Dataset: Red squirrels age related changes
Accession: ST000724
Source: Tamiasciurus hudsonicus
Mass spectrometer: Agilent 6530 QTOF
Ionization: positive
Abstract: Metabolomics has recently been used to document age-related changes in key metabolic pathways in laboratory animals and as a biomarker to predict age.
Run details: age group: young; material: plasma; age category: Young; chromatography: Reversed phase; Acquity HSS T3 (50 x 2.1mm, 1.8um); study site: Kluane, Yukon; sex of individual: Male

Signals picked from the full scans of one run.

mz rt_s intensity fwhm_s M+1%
217.048 679 1.7e4 5 11
249.111 738 1.6e4 5 15
215.105 772 2.5e4 5 11
399.163 804 1.9e4 5 19
133.065 824 2.2e4 6 12
246.022 824 1.9e4 6 18
230.050 824 1.9e4 6 13
225.111 835 2.0e4 5 12
363.218 843 1.1e5 5 22
385.200 843 4.5e4 6 23
213.147 889 3.6e4 7 -
245.079 909 1.8e4 5 17
253.142 913 2.2e5 5 13
213.149 913 9.4e4 5 13
155.571 913 2.9e4 5 16
369.153 920 1.6e4 5 20
362.255 921 1.7e4 6 24
158.154 926 2.6e4 5 10
328.249 930 2.0e4 5 21
179.107 943 5.2e4 6 12
359.197 955 5.1e4 5 22
277.142 956 2.7e4 5 15
255.160 956 1.8e4 5 18
266.173 960 2.2e4 5 22
244.191 960 1.9e4 5 17
228.196 978 2.0e4 6 14
282.205 979 2.0e4 6 16
141.959 995 4.4e4 698 -
409.163 998 2.1e4 5 27
263.127 1006 2.0e4 5 18
175.112 1010 4.0e4 5 14
271.131 1013 8.3e4 5 15
231.139 1013 4.9e4 5 18
267.158 1026 2.8e4 5 19
333.169 1049 1.9e4 5 22
311.187 1049 1.7e4 4 20
195.102 1053 2.7e5 5 12
167.070 1053 3.2e4 6 12
291.158 1079 2.6e4 5 17
529.314 1082 2.0e4 5 32
815.335 1082 3.3e4 5 50
815.084 1082 3.1e4 6 88
814.834 1082 1.8e4 5 -
239.163 1089 4.9e4 5 15
337.106 1100 4.0e4 5 21
239.162 1100 2.5e4 5 13
277.142 1112 2.8e4 4 16
237.149 1112 2.0e4 5 -
538.278 1113 2.9e4 8 30
480.279 1113 1.9e4 8 35
498.290 1114 3.9e4 8 32
357.205 1114 1.6e4 5 23
437.197 1116 1.5e5 5 26
415.213 1116 1.1e5 5 25
432.240 1116 4.9e4 5 29
459.200 1116 3.4e4 5 -
137.060 1116 1.7e4 5 10
552.258 1123 2.1e4 4 33
477.300 1126 3.3e4 5 -
477.300 1133 3.7e4 5 27
580.370 1141 3.0e4 6 33
249.183 1142 3.2e4 5 17
477.300 1142 3.1e4 5 29
249.183 1157 2.8e4 5 16
418.318 1166 1.0e5 5 24
461.216 1166 4.6e4 5 26
137.060 1166 1.9e4 5 10
439.234 1166 1.8e4 5 -
299.201 1168 2.7e4 5 23
285.147 1171 1.6e4 5 18
503.336 1181 4.8e4 5 33
445.333 1182 7.1e4 5 30
606.342 1184 2.5e4 6 34
331.190 1187 3.1e4 5 19
235.169 1192 1.9e4 5 17
606.343 1193 2.4e4 5 36
125.987 1193 9.5e4 486 -
503.336 1202 2.2e5 5 29
565.306 1202 2.8e4 5 33
481.354 1202 5.6e5 5 30
983.680 1202 1.3e5 4 61
961.697 1202 1.7e4 4 67
281.173 1212 3.2e4 5 15
335.220 1215 4.7e4 6 19
263.163 1216 1.9e4 5 17
225.149 1219 4.9e4 5 14
337.235 1224 5.7e4 4 20
691.403 1236 2.0e4 5 43
301.217 1238 2.6e4 5 24
365.137 1238 2.1e4 7 24
301.142 1249 9.3e4 4 17
279.162 1249 2.3e4 4 19
267.173 1252 2.3e4 4 15
289.155 1252 3.6e4 4 15
335.126 1253 5.4e4 4 20
339.251 1253 3.3e4 4 23
301.142 1258 1.1e5 4 18
279.162 1258 2.5e4 3 18
337.233 1262 2.4e4 6 -
515.372 1264 6.7e4 4 33
457.369 1264 2.8e4 4 34
337.236 1270 3.1e4 10 23
301.217 1273 3.2e4 8 22
293.210 1274 5.3e4 5 18
356.281 1276 3.8e4 4 -
476.278 1276 3.2e4 4 32
357.205 1277 4.2e4 4 21
265.178 1277 2.0e4 4 19
339.251 1278 5.3e4 4 19
293.209 1287 1.9e4 4 -
295.225 1288 3.4e4 5 18
269.209 1288 3.7e4 3 15
84.960 1290 3.5e4 488 -
557.382 1291 1.7e4 4 37
339.193 1294 2.5e4 3 22
293.209 1294 2.2e4 4 18
313.235 1295 2.0e4 4 23
319.225 1296 1.2e5 4 20
279.232 1296 9.1e4 3 20
317.209 1296 2.9e4 5 20
468.310 1299 6.6e4 4 25
490.291 1299 2.3e4 4 29
341.210 1299 2.1e4 6 21
343.225 1299 1.9e4 4 23
317.209 1302 2.3e4 4 -
325.216 1302 1.8e4 3 21
295.226 1302 2.9e4 4 20
335.220 1303 6.3e4 3 20
518.325 1303 4.9e4 4 30
540.307 1303 1.9e4 4 31
293.210 1303 1.9e4 4 21
239.165 1305 2.0e4 3 18
429.298 1305 1.8e4 3 28
143.960 1307 2.0e4 34 -
184.986 1307 1.7e4 36 -
309.205 1307 2.6e5 4 17
199.169 1307 3.2e4 4 13
111.117 1307 1.8e4 4 9
321.241 1309 2.4e5 4 19
343.224 1310 8.5e4 3 21
380.256 1310 7.3e4 4 23
303.232 1310 2.8e4 3 -
281.247 1310 2.0e4 7 24
280.158 1310 7.3e4 4 17
341.154 1310 2.3e4 3 25
327.152 1310 2.3e4 4 -
285.138 1310 1.7e4 4 -
341.199 1310 1.6e4 6 20
319.225 1311 7.2e4 8 21
239.132 1311 3.4e4 4 16
439.309 1311 2.7e4 3 29
296.131 1311 1.8e4 4 21
385.203 1312 1.1e5 4 20
363.221 1312 6.1e4 4 22
518.326 1312 4.5e5 3 27
540.307 1312 2.2e5 3 28
278.639 1312 4.9e4 3 30
482.325 1313 2.2e4 3 28
301.276 1315 3.5e4 2 -
401.252 1315 9.1e5 2 20
779.424 1315 5.8e5 2 41
379.272 1315 5.6e5 2 20
396.297 1315 1.9e5 2 20
417.218 1315 4.2e4 2 21
795.386 1315 4.1e4 2 40
211.088 1315 3.6e4 2 -
587.331 1315 3.6e4 2 64
193.076 1315 3.1e4 2 8
801.402 1315 2.3e4 2 44
697.461 1315 1.7e4 2 -
813.357 1315 1.7e4 2 44
361.263 1315 1.6e4 2 -
494.373 1316 1.1e5 2 -
209.145 1316 1.6e4 2 25
125.986 1318 8.2e4 11 -
319.225 1319 5.9e4 4 19
297.243 1319 1.8e4 4 -
499.376 1319 1.8e4 3 35
542.324 1320 4.0e5 3 29
520.341 1321 1.1e6 3 29
279.648 1321 8.7e4 3 32
539.314 1321 2.6e4 3 69
288.634 1321 1.9e4 4 35
544.341 1322 4.4e5 3 30
482.325 1322 2.0e5 3 25
566.322 1322 1.2e5 4 31
478.294 1322 7.7e4 4 26
260.640 1322 1.7e4 4 30
504.306 1323 6.4e4 4 25
568.339 1323 4.6e4 3 31
291.647 1323 3.6e4 4 33
343.195 1323 1.8e4 3 22
382.273 1323 1.7e4 5 28
641.403 1323 2.0e4 3 40
502.293 1324 7.7e4 3 28
385.292 1324 2.4e4 5 22
524.276 1324 1.7e4 3 -
526.293 1324 1.9e4 3 37
323.221 1324 1.9e4 2 21
184.986 1325 2.2e4 11 8
141.959 1325 1.6e4 11 -
416.374 1325 6.3e4 3 28
143.959 1325 2.8e4 11 -
429.319 1326 9.2e4 4 23
84.960 1326 3.4e4 11 -
337.235 1326 3.2e4 2 19
321.241 1326 1.7e5 3 18
281.247 1326 3.9e4 3 18
299.258 1326 2.0e4 3 22
473.346 1327 1.0e5 4 26
468.390 1327 2.8e4 4 -
512.416 1327 1.9e4 5 32
279.648 1327 9.5e4 3 29
517.372 1327 5.5e4 4 32
288.634 1327 2.2e4 5 31
542.323 1328 5.7e5 5 28
539.314 1328 6.7e4 4 60
798.979 1328 2.8e4 3 74
548.300 1328 2.4e4 4 53
520.341 1328 3.1e6 4 31
810.978 1328 1.6e4 4 92
544.341 1329 1.0e6 4 31
568.340 1329 9.1e4 4 31
551.313 1329 2.5e4 5 62
566.323 1330 1.5e5 5 30
997.625 1330 4.5e4 4 56
283.263 1330 4.0e4 6 19
561.396 1330 2.0e4 5 37
478.294 1330 1.9e5 3 24
291.648 1330 1.7e4 7 29
502.294 1331 1.1e5 3 24
500.275 1331 2.7e4 3 29
524.282 1331 2.0e4 4 -
973.625 1331 1.7e4 3 54
496.341 1331 1.3e6 4 27
991.673 1331 1.4e5 2 56
527.309 1331 2.4e4 4 46
399.220 1331 1.7e4 3 28
518.323 1332 3.2e5 3 26
323.256 1332 6.2e4 8 19
267.647 1332 5.0e4 4 30
508.340 1333 4.1e4 5 31
454.294 1333 1.6e4 3 27
393.232 1333 4.2e4 3 22
807.437 1333 3.2e4 3 43
410.258 1333 3.1e4 3 24
530.323 1333 2.0e4 3 33
415.214 1334 2.5e5 3 21
546.357 1335 7.2e4 4 30
613.372 1335 2.3e4 3 38
125.986 1335 7.3e4 6 -
143.959 1335 3.2e4 6 -
84.960 1335 3.0e4 6 -
184.985 1335 2.5e4 6 7
387.252 1336 3.8e4 3 24
321.241 1336 2.9e5 3 19
281.247 1336 4.9e4 2 20
299.258 1336 3.8e4 3 20
518.323 1337 6.8e5 6 27
515.313 1337 9.2e4 5 57
267.647 1337 8.8e4 2 25
765.985 1337 1.8e4 5 86
570.355 1337 1.8e4 3 -
276.634 1337 1.6e4 7 30
762.978 1338 4.4e4 4 88
524.302 1338 3.6e4 3 54
771.965 1338 1.8e4 4 81
496.341 1338 3.9e6 5 29
991.674 1339 2.6e6 3 57
949.625 1340 2.3e4 3 47
522.357 1340 2.4e5 4 30
454.294 1340 5.1e4 3 26
546.356 1341 4.5e5 4 30
540.320 1341 2.3e4 3 65
480.310 1341 1.7e4 3 30
568.338 1342 1.5e5 4 30
292.655 1342 2.9e4 4 32
504.312 1342 1.8e4 4 47
570.356 1343 1.8e5 3 35
592.338 1343 1.0e5 3 33
125.986 1343 5.9e4 5 -
84.960 1343 2.2e4 5 -
304.655 1343 1.8e4 2 35
385.293 1343 1.8e4 3 21
529.349 1344 8.8e4 3 31
471.347 1344 7.0e4 3 34
528.318 1344 3.9e4 3 -
429.318 1344 1.9e4 3 -
506.359 1344 1.7e4 3 -
280.655 1345 7.8e4 6 31
289.642 1345 2.8e4 5 -
522.356 1346 2.9e6 4 31
541.328 1346 6.9e4 4 62
802.000 1346 3.2e4 4 93
550.314 1346 3.1e4 4 55
354.409 1347 1.7e4 3 29
544.338 1347 7.6e5 6 28
480.309 1347 1.3e5 3 25
502.291 1347 2.7e4 3 25
525.837 1348 2.0e4 4 69
455.353 1348 1.1e5 3 34
473.362 1348 3.5e4 3 36
513.357 1349 2.2e5 3 31
758.537 1349 1.8e4 2 90
367.192 1350 2.9e4 3 21
502.322 1350 1.7e4 2 29
572.372 1350 4.4e4 3 35
594.352 1350 3.7e4 3 31
535.333 1351 1.7e4 3 43
510.357 1351 7.8e5 3 28
532.339 1351 4.9e5 4 27
355.284 1351 4.0e4 3 24
529.330 1351 2.6e4 2 51
377.268 1352 2.1e5 3 23
555.367 1352 9.4e4 3 34
274.656 1352 5.3e4 4 29
468.310 1352 1.8e4 3 33
482.362 1353 8.7e4 3 28
504.344 1353 5.1e4 3 27
548.372 1354 2.3e5 4 30
570.355 1354 1.7e5 3 32
125.986 1354 5.7e4 14 -
293.663 1354 2.6e4 3 27
84.960 1354 2.3e4 14 -
349.272 1354 1.6e4 3 -
351.259 1354 1.6e4 4 -
279.232 1355 8.1e4 3 20
335.152 1355 4.1e4 3 20
317.180 1355 3.6e4 3 21
420.775 1356 2.4e4 3 48
524.372 1356 1.3e6 3 31
543.343 1356 4.1e4 3 59
552.330 1356 1.8e4 3 57
281.663 1357 7.8e4 3 27
482.328 1357 4.3e4 3 27
597.376 1358 4.4e4 3 48
704.447 1358 2.2e4 4 46
650.440 1358 2.1e4 4 40
508.377 1359 1.3e5 3 29
303.233 1359 1.2e5 4 -
530.360 1359 9.2e4 3 35
143.959 1359 3.7e4 14 -
184.986 1359 3.1e4 14 8
536.371 1359 2.5e4 5 38
571.362 1359 2.0e4 3 -
558.353 1359 1.9e4 4 39
353.267 1359 6.6e4 2 20
282.279 1359 4.7e4 3 -
269.227 1359 3.5e4 2 19
321.241 1359 1.9e4 2 -
441.296 1360 3.6e4 2 -
441.206 1360 1.7e4 3 -
432.775 1360 1.8e4 2 59
805.024 1361 3.8e4 5 82
814.012 1361 1.6e4 5 88
524.373 1362 3.2e6 5 31
482.325 1363 1.0e5 4 25
552.331 1363 3.3e4 5 61
290.650 1363 2.2e4 5 27
543.344 1364 6.9e4 6 61
504.308 1364 1.9e4 3 -
808.033 1364 1.7e4 3 97
273.258 1364 4.2e4 3 24
305.248 1365 3.6e4 3 20
421.783 1365 3.1e4 4 46
546.355 1365 1.7e6 4 30
379.284 1365 3.8e5 3 22
357.301 1365 2.8e4 3 26
572.370 1366 3.7e5 3 31
550.388 1366 1.7e5 3 32
281.248 1366 2.3e4 4 -
289.252 1366 2.3e4 3 26
337.169 1366 9.5e4 4 20
319.196 1366 7.3e4 4 20
599.436 1366 3.8e4 3 46
325.213 1367 1.8e4 5 -
411.253 1367 1.7e4 3 31
457.342 1368 1.8e4 2 35
273.258 1369 7.5e4 3 22
466.330 1370 6.7e4 3 29
508.375 1370 2.3e4 3 -
488.312 1370 1.8e4 3 33
99.969 1370 1.7e4 6 -
184.985 1370 4.3e4 6 7
538.388 1371 1.3e5 4 31
560.369 1371 9.6e4 4 32
143.959 1371 5.1e4 6 -
377.303 1372 2.0e4 4 25
532.375 1373 2.6e5 3 28
510.393 1373 1.2e5 3 28
732.480 1373 9.7e4 3 42
468.346 1373 5.9e4 3 -
678.471 1373 3.6e4 4 41
700.453 1373 3.2e4 3 -
469.340 1373 3.2e4 2 26
354.196 1373 2.8e4 5 24
490.328 1373 1.9e4 3 46
395.222 1373 1.0e5 5 23
295.195 1373 4.7e4 5 19
336.222 1373 4.3e4 4 -
